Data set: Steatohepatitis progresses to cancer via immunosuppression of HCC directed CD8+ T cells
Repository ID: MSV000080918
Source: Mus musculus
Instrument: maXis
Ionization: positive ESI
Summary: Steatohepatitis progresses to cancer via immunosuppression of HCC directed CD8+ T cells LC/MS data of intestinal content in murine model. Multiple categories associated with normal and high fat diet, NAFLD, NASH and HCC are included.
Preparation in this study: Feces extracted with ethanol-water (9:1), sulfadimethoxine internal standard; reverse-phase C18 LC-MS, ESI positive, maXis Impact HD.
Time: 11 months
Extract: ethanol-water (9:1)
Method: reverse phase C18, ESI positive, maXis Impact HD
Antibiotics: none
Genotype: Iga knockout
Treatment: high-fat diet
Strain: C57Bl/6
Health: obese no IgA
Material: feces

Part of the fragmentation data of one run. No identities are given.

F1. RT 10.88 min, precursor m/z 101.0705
97.010;12.0
101.072;100.0

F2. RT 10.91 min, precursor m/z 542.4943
86.098;1.8
136.085;1.5
142.022;1.4
163.076;2.4
177.126;1.3
189.126;2.0
205.129;1.5
215.112;1.7
219.139;5.0
244.169;2.0
247.245;1.3
258.187;1.9
264.260;2.1
276.197;1.9
282.280;4.1
290.188;3.7
300.291;7.0
304.231;2.1
318.218;4.4
319.227;2.0
320.230;1.4
332.261;2.6
333.261;2.6
416.216;1.4
461.361;1.4
499.298;2.5
523.374;3.1
524.474;4.4
536.763;1.5
539.376;11.9
539.445;3.0
540.384;3.0
540.419;2.7
540.476;7.5
540.536;11.6
542.498;100.0

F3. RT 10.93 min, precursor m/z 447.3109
82.073;8.5
84.080;5.9
121.099;8.0
123.034;8.2
133.099;7.0
141.130;5.9
142.078;7.0
149.134;7.2
161.136;8.2
165.088;5.7
183.044;15.0
203.137;8.0
205.121;6.4
218.125;7.2
230.195;7.0
235.173;11.9
239.150;6.4
245.230;6.2
253.232;8.0
277.151;5.9
289.216;7.5
298.263;9.5
320.291;5.9
332.171;7.0
381.363;10.8
395.160;8.8
402.338;5.7
411.218;6.4
427.360;10.6
429.333;8.2
429.379;6.2
431.353;9.5
444.315;15.2
445.324;16.0
445.371;9.0
447.307;100.0

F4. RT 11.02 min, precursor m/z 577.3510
83.084;4.1
119.087;2.5
135.116;1.6
159.122;2.3
175.149;2.8
184.073;5.9
186.077;1.7
189.156;1.6
204.089;1.8
205.197;1.8
218.039;1.6
236.997;1.9
252.268;2.4
274.204;1.5
277.223;1.6
279.002;1.6
279.238;5.9
281.000;1.5
310.327;1.5
312.235;1.6
328.280;1.6
334.238;5.2
391.358;2.6
434.345;1.5
437.358;4.1
449.319;1.6
501.396;1.7
554.527;1.5
557.471;3.3
558.463;2.6
574.385;1.6
574.470;3.3
574.535;2.1
575.400;3.1
575.464;7.2
577.353;100.0

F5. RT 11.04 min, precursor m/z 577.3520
93.072;2.6
123.117;1.8
126.058;2.1
147.122;2.5
178.105;1.7
184.073;3.8
186.080;2.3
197.140;1.6
204.086;4.2
251.211;2.2
278.996;1.6
279.233;6.9
297.235;1.6
324.275;1.7
334.236;2.5
336.246;2.1
349.255;1.5
352.258;1.6
389.344;2.9
394.209;1.5
437.362;2.3
449.319;1.6
540.466;1.6
542.473;2.3
557.458;6.0
558.454;4.0
559.479;2.8
560.462;2.9
561.497;1.9
574.280;1.9
574.369;1.9
574.454;2.9
575.390;6.3
575.454;6.0
575.522;3.1
577.350;100.0

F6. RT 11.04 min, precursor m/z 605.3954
98.078;2.5
104.106;3.3
133.104;4.5
167.139;2.6
178.943;2.8
179.017;2.6
184.072;3.6
208.125;2.9
266.222;2.7
277.181;2.5
279.234;3.1
289.217;3.3
307.271;3.4
328.318;2.9
334.242;3.1
437.103;2.6
467.413;11.2
474.330;2.6
482.461;2.8
489.401;2.9
548.449;3.1
550.394;2.6
584.530;2.7
585.509;3.4
587.415;4.7
587.448;2.9
589.519;4.2
590.539;3.5
595.914;2.6
602.422;7.9
602.483;10.2
603.392;9.0
603.425;11.8
603.504;7.1
603.588;4.3
605.399;100.0

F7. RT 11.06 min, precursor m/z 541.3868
83.083;2.2
98.980;2.7
104.108;2.5
105.031;2.2
161.060;4.0
177.091;2.3
184.072;3.6
234.126;6.6
235.126;3.5
249.264;2.2
262.154;8.6
263.174;2.6
284.289;2.2
290.192;3.5
292.723;2.5
299.249;3.0
300.292;3.8
318.231;2.7
330.259;4.1
335.374;3.1
352.375;3.0
353.233;3.1
428.371;2.9
503.406;4.8
521.428;4.5
523.383;4.8
525.396;2.4
526.403;2.3
538.305;2.2
538.429;6.2
538.464;5.7
539.215;2.2
539.370;17.2
539.438;6.7
539.503;2.6
541.388;100.0

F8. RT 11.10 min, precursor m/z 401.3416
111.119;6.3
117.068;6.8
135.116;9.5
146.108;7.8
149.098;6.1
157.106;10.2
175.109;4.9
175.148;4.4
176.050;5.4
176.117;7.3
189.129;8.5
201.128;6.6
218.197;4.1
219.215;7.1
243.181;5.9
259.043;4.6
302.171;8.1
303.281;4.1
316.215;6.6
335.287;4.4
336.268;4.9
339.210;4.9
343.260;5.4
343.881;9.0
346.235;5.4
352.359;5.1
365.319;12.9
367.170;5.9
380.168;5.4
383.729;5.6
385.352;7.1
393.339;4.9
399.268;8.1
399.333;9.5
399.387;4.6
401.347;100.0

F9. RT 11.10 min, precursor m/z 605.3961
95.085;4.6
96.065;4.0
174.132;4.5
183.180;3.9
184.078;9.4
193.123;3.6
210.137;3.9
216.174;4.7
222.165;3.6
231.173;3.8
279.234;7.9
307.264;4.4
317.244;3.5
347.297;3.8
350.348;3.5
389.336;4.7
475.316;4.5
483.856;3.5
484.339;3.8
515.460;4.8
533.398;3.6
573.533;3.5
584.501;5.6
585.499;5.9
586.501;6.8
588.499;4.1
589.528;6.5
590.316;4.0
591.391;3.5
602.406;6.6
602.485;14.0
602.526;16.8
603.388;15.9
603.429;24.6
603.500;14.2
605.399;100.0

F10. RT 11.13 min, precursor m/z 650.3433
121.104;21.2
137.130;24.2
138.057;24.2
144.067;29.7
168.069;28.7
186.077;36.5
187.147;16.4
203.181;14.3
204.086;26.6
230.979;16.0
260.993;16.0
264.269;69.3
265.268;14.3
271.242;14.7
279.001;21.2
279.236;22.5
280.998;18.4
282.277;33.8
309.285;19.5
322.278;15.0
363.290;14.3
363.338;16.4
366.137;93.5
559.471;15.4
571.514;15.0
589.520;27.6
617.474;16.0
617.547;23.9
647.337;16.4
647.463;46.1
647.503;36.5
647.563;24.9
648.443;23.9
648.486;32.8
648.594;39.6
650.342;100.0

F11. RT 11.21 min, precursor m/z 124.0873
123.058;3.3
123.093;8.7
124.039;57.8
124.088;100.0

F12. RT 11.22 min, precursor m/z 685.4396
114.061;6.1
118.088;8.2
125.073;9.3
142.163;6.5
184.073;9.3
217.122;6.8
261.228;6.1
273.163;7.9
279.232;6.7
284.144;11.1
313.280;5.5
338.238;5.8
355.263;5.6
395.201;5.8
492.938;5.5
509.874;7.3
513.832;7.0
522.339;8.2
525.592;5.8
526.278;7.0
611.696;5.6
611.766;5.8
612.694;7.4
617.340;5.6
617.673;11.1
682.428;5.5
682.506;11.2
682.600;5.9
682.736;7.0
683.387;6.4
683.448;8.0
683.491;16.7
683.564;7.9
685.435;100.0

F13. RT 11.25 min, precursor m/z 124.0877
123.063;3.7
123.092;9.5
124.040;50.9
124.087;100.0

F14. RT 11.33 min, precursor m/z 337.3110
95.085;17.0
118.027;7.2
118.084;4.9
121.077;7.5
146.029;7.2
147.116;9.2
149.102;8.3
152.120;7.8
174.080;6.9
194.039;8.6
203.128;7.2
204.176;6.0
213.078;8.3
217.198;5.7
231.051;6.9
239.046;6.9
293.287;7.5
297.793;7.2
317.293;32.5
318.301;11.8
319.295;5.7
330.279;6.3
334.202;6.0
335.220;8.3
335.306;41.9
337.308;100.0

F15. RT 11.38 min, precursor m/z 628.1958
149.043;5.4
191.002;4.0
207.032;5.1
223.066;55.8
224.060;5.3
225.046;27.7
241.075;4.1
266.998;7.8
281.054;17.7
282.055;6.0
285.014;19.7
287.009;6.6
297.086;17.8
298.086;3.5
299.064;32.8
300.067;12.0
300.301;3.6
301.063;5.3
324.987;3.9
341.020;6.7
355.073;61.6
356.068;19.4
357.068;18.8
359.031;13.4
371.101;100.0
372.103;26.2
373.104;11.2
374.112;4.4
445.126;27.5
446.119;12.9
624.474;5.0
624.559;4.3
625.407;9.0
625.469;10.4
625.559;3.6
628.197;4.5

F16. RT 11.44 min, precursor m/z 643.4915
118.064;2.0
147.116;2.7
163.154;1.8
167.152;2.3
174.062;2.0
211.145;1.8
236.134;1.8
260.252;2.0
263.160;2.9
264.269;1.9
290.203;2.0
293.305;2.1
336.231;3.9
337.171;2.0
347.254;4.1
361.179;1.9
363.245;2.3
364.262;3.2
387.342;2.0
433.232;2.0
485.428;2.3
506.332;2.9
578.611;2.3
583.474;2.0
623.466;1.9
623.513;2.1
624.518;1.9
625.466;3.4
625.499;2.6
626.488;3.0
629.511;2.0
640.458;17.6
640.540;10.1
641.173;1.8
641.480;55.6
643.491;100.0

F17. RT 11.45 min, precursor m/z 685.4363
119.086;1.8
140.072;1.6
172.118;1.8
184.075;2.8
193.163;2.1
249.127;1.8
250.196;1.8
282.277;2.2
313.280;1.8
358.278;2.0
365.157;1.8
371.211;2.4
377.349;2.2
403.345;1.6
404.303;1.6
406.347;1.7
447.370;1.7
512.792;1.7
525.855;1.6
538.869;1.6
557.442;1.9
563.417;1.9
608.372;1.8
609.425;2.0
646.120;2.1
664.509;1.8
669.526;1.7
681.459;1.9
681.496;1.7
682.439;2.0
682.507;2.0
682.536;2.9
683.483;8.3
683.520;6.3
683.568;5.2
685.434;100.0

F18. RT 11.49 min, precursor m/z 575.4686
104.105;13.3
124.007;19.4
125.099;18.5
175.153;35.5
184.078;19.1
185.133;14.2
187.144;13.6
189.113;15.4
231.181;16.1
251.203;19.8
279.234;37.4
280.234;16.1
293.245;14.5
305.253;21.6
334.242;34.6
335.259;14.8
352.255;27.8
371.332;20.7
388.380;18.8
390.360;18.2
403.357;17.3
425.343;21.3
443.361;13.9
459.373;15.7
461.364;45.4
462.361;14.8
475.390;44.1
537.312;37.6
557.467;49.1
558.450;22.5
559.467;40.4
572.436;41.7
573.357;15.4
573.459;69.1
573.499;19.4
575.476;100.0

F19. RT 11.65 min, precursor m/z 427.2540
83.084;4.1
110.107;4.0
145.982;4.8
166.956;5.0
179.002;8.5
180.013;8.2
180.983;18.1
184.075;5.9
194.097;4.0
194.998;16.8
196.979;5.3
197.013;10.7
198.989;3.8
202.996;3.9
204.145;3.9
212.978;5.8
213.009;23.6
214.980;5.4
217.007;6.2
226.932;4.6
229.004;11.4
231.003;4.8
235.140;3.6
235.173;4.4
237.035;4.1
247.062;6.2
265.081;7.5
279.095;4.0
281.070;3.9
315.092;3.8
347.154;4.0
379.348;3.9
408.743;3.9
424.391;5.5
425.373;6.2
427.251;100.0

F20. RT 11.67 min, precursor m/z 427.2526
81.068;5.7
107.087;12.8
123.043;5.9
133.105;6.1
137.005;6.5
155.090;6.3
160.131;9.0
164.987;19.1
167.035;6.1
176.082;5.9
179.005;35.9
180.971;10.9
194.997;17.0
197.013;9.5
198.994;18.5
210.993;25.6
213.007;19.3
214.008;16.0
214.990;6.1
229.002;14.5
240.205;9.2
247.020;5.9
247.061;8.4
249.010;5.9
255.049;6.7
260.181;6.9
261.078;7.4
265.076;19.5
269.196;6.1
279.098;5.9
347.166;5.9
359.199;7.8
373.318;6.3
382.244;7.6
425.226;8.4
427.252;100.0

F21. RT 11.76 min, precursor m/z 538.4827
83.088;2.6
85.028;16.5
86.030;4.2
122.108;1.7
135.116;1.7
141.903;2.1
142.026;1.8
144.096;2.8
159.115;2.7
179.141;2.1
188.099;2.9
205.125;2.2
213.016;1.7
215.182;1.8
221.221;1.6
227.042;2.2
239.204;1.8
266.254;2.0
280.277;2.1
282.278;5.7
299.310;1.7
305.250;2.6
352.297;2.0
419.362;1.8
473.750;1.8
479.447;1.6
501.396;2.6
517.474;2.2
518.467;1.9
535.330;2.2
535.494;1.7
536.268;1.7
536.393;2.0
536.437;3.6
536.485;1.7
538.482;100.0

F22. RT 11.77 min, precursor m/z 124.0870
84.077;1.7
124.086;100.0

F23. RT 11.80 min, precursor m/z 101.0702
100.075;31.5
101.070;100.0

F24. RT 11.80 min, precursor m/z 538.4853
85.027;16.6
163.155;1.8
171.141;2.9
175.120;2.2
184.066;2.3
203.143;2.2
208.110;1.9
217.181;2.3
229.127;2.0
235.243;2.3
255.232;1.9
256.266;1.9
262.157;2.6
272.270;1.8
280.261;2.1
282.282;2.9
290.187;4.3
300.292;3.3
308.274;2.1
315.233;1.9
325.270;2.0
355.081;2.2
356.246;2.3
459.282;1.9
475.419;2.1
480.419;1.9
511.343;2.3
518.456;2.3
519.414;2.1
521.414;2.1
522.424;1.9
535.400;3.3
535.436;2.2
535.470;3.9
536.442;6.6
538.483;100.0

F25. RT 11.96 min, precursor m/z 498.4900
82.055;3.3
91.054;3.3
98.102;3.5
117.074;2.6
119.084;4.4
149.131;2.9
151.093;4.0
157.988;3.6
184.073;2.7
189.093;4.0
199.150;2.6
211.205;2.7
223.106;3.4
225.230;3.2
232.108;3.5
240.241;3.0
252.270;3.1
265.252;5.3
266.288;2.8
271.153;2.6
282.279;29.2
298.308;4.8
300.294;23.7
301.289;10.8
310.308;4.8
319.160;5.1
323.191;2.8
382.371;2.8
436.476;3.3
463.373;3.3
495.285;3.7
495.332;2.7
495.449;4.6
496.341;2.6
496.844;3.0
498.489;100.0

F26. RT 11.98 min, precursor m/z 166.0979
110.101;8.8
120.081;11.2
121.090;5.1
123.091;8.5
125.071;9.8
150.109;10.2
166.095;100.0

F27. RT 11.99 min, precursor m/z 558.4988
83.085;20.6
97.099;15.0
109.101;12.7
111.116;11.9
117.074;10.2
123.116;35.6
145.101;10.2
149.135;18.4
157.101;9.9
176.909;9.6
201.086;10.2
249.188;12.4
264.273;12.1
268.261;9.6
271.253;12.4
279.230;33.3
282.277;11.6
292.278;14.4
300.203;14.1
300.290;19.8
306.266;9.6
307.220;12.1
325.216;10.2
457.394;15.3
461.372;12.4
496.442;9.6
538.487;18.1
540.494;30.5
541.443;12.4
543.471;12.1
555.435;11.6
555.556;29.7
556.394;19.5
556.451;15.5
556.506;19.5
558.498;100.0

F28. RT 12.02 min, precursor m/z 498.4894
104.109;3.9
110.104;2.9
147.132;3.6
179.107;3.2
184.069;2.8
255.223;4.0
264.273;6.4
266.257;4.3
270.278;3.1
282.281;27.5
282.969;2.8
283.283;5.4
291.284;2.8
296.300;3.1
300.255;4.8
300.291;28.4
301.296;6.2
302.293;9.5
304.243;3.2
307.376;2.8
328.289;3.1
328.328;4.6
365.211;3.1
376.309;3.5
390.330;2.9
408.977;3.7
434.816;3.2
457.482;2.8
477.393;3.4
479.417;3.2
482.417;3.7
495.339;5.0
495.443;4.6
496.360;3.2
496.441;3.1
498.488;100.0

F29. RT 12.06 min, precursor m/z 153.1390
152.083;9.8
152.122;15.2
153.079;4.9
153.104;13.4
153.140;100.0

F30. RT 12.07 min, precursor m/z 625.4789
129.103;5.7
149.099;3.8
200.137;3.8
201.157;3.9
210.921;3.8
233.151;5.6
241.180;5.9
245.147;5.1
259.191;4.0
279.241;4.6
282.278;8.9
301.214;4.2
303.238;5.6
314.186;4.2
315.190;4.7
316.202;3.9
318.213;8.2
331.269;4.2
342.208;5.6
345.237;5.9
346.253;15.2
349.270;5.6
361.913;3.7
412.325;5.6
559.506;4.4
580.350;3.9
604.454;3.8
608.469;5.7
611.505;4.6
621.429;3.9
622.454;15.0
622.521;6.9
622.632;10.8
623.393;7.6
623.470;54.6
625.483;100.0

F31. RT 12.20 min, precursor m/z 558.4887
93.070;13.7
95.085;7.1
109.101;13.9
113.097;6.6
125.096;7.7
131.084;12.2
147.118;13.1
149.131;7.7
155.088;7.6
173.134;8.6
201.163;8.5
249.229;8.5
273.262;8.8
278.249;8.6
279.233;14.8
280.275;9.7
300.297;13.0
301.298;6.8
415.367;6.6
417.380;7.6
539.457;10.5
540.485;17.6
541.475;9.4
542.472;10.3
543.467;6.6
543.507;7.7
555.410;7.7
555.456;11.1
555.507;8.6
555.549;9.1
556.376;6.5
556.438;8.9
556.469;7.7
556.527;9.6
556.573;12.3
558.488;100.0

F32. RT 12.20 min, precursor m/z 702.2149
184.074;100.0
207.040;13.1
223.067;45.7
224.072;14.7
225.044;27.6
227.028;11.3
227.050;12.9
267.180;16.8
281.053;34.9
285.020;15.7
297.085;34.6
299.065;15.7
300.072;13.6
305.906;10.8
306.285;10.8
355.074;53.8
359.030;27.3
360.036;17.3
362.263;14.7
371.106;72.9
372.102;15.0
373.102;18.9
374.095;12.1
408.775;12.9
429.089;28.9
430.086;18.1
445.120;75.1
476.511;11.0
541.465;16.5
698.595;13.1
699.376;11.0
699.458;18.6
699.515;53.6
699.600;33.8
700.526;48.0
700.586;16.3

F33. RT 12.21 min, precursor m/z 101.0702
100.050;5.2
100.076;20.9
101.049;4.6
101.072;100.0

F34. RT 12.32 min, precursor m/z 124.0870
123.051;4.0
123.094;17.7
123.968;5.8
124.008;8.3
124.039;38.4
124.086;100.0

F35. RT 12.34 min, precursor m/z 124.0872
123.062;2.0
123.094;13.0
123.956;2.7
124.038;43.3
124.088;100.0

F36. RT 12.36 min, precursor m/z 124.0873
123.046;4.7
123.089;7.2
123.965;4.2
124.019;3.5
124.041;38.7
124.064;4.2
124.087;100.0

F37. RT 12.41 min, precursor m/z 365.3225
81.068;7.2
83.086;15.4
97.100;4.3
109.103;4.5
111.116;7.4
115.056;4.3
121.101;6.4
128.108;5.5
132.088;5.3
133.099;5.1
139.155;6.1
142.073;9.4
145.101;5.1
149.135;8.4
157.100;14.1
158.075;5.3
165.066;6.8
167.091;7.4
169.102;7.0
175.153;8.0
181.106;10.0
183.107;5.9
201.168;5.5
211.149;4.9
213.162;4.7
241.193;4.7
252.194;5.3
253.199;9.4
264.266;5.1
267.215;5.1
269.265;4.3
279.232;4.3
285.261;9.6
349.347;6.8
363.210;6.8
365.322;100.0

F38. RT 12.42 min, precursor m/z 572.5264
192.114;4.0
254.245;7.0
262.150;5.9
263.164;5.4
264.268;8.5
279.233;5.8
282.280;9.9
283.284;3.1
290.191;5.2
300.290;10.7
321.259;3.2
536.460;4.1
552.505;4.0
554.516;10.7
555.527;4.6
556.522;3.8
557.458;4.8
558.444;3.5
568.503;3.0
569.324;3.5
569.419;100.0
569.579;4.1
570.421;64.6
570.526;14.4
572.525;30.2

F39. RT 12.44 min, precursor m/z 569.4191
76.037;7.1
87.044;3.1
109.101;5.7
110.035;3.0
119.048;3.6
123.041;3.9
130.062;3.3
149.135;2.9
177.089;2.9
189.126;3.6
191.105;10.3
201.132;3.6
210.097;3.4
231.157;4.2
235.098;5.3
247.127;3.8
248.133;3.1
252.266;3.3
262.156;11.9
280.261;3.8
282.281;4.2
286.223;3.3
290.191;7.2
300.287;3.1
330.266;8.6
383.286;3.6
447.507;3.6
525.511;3.0
527.481;3.3
549.457;4.0
554.515;5.4
566.350;3.4
566.496;3.8
567.401;9.3
567.472;3.8
569.422;100.0

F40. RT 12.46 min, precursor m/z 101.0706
100.074;19.7
100.509;10.7
101.070;100.0
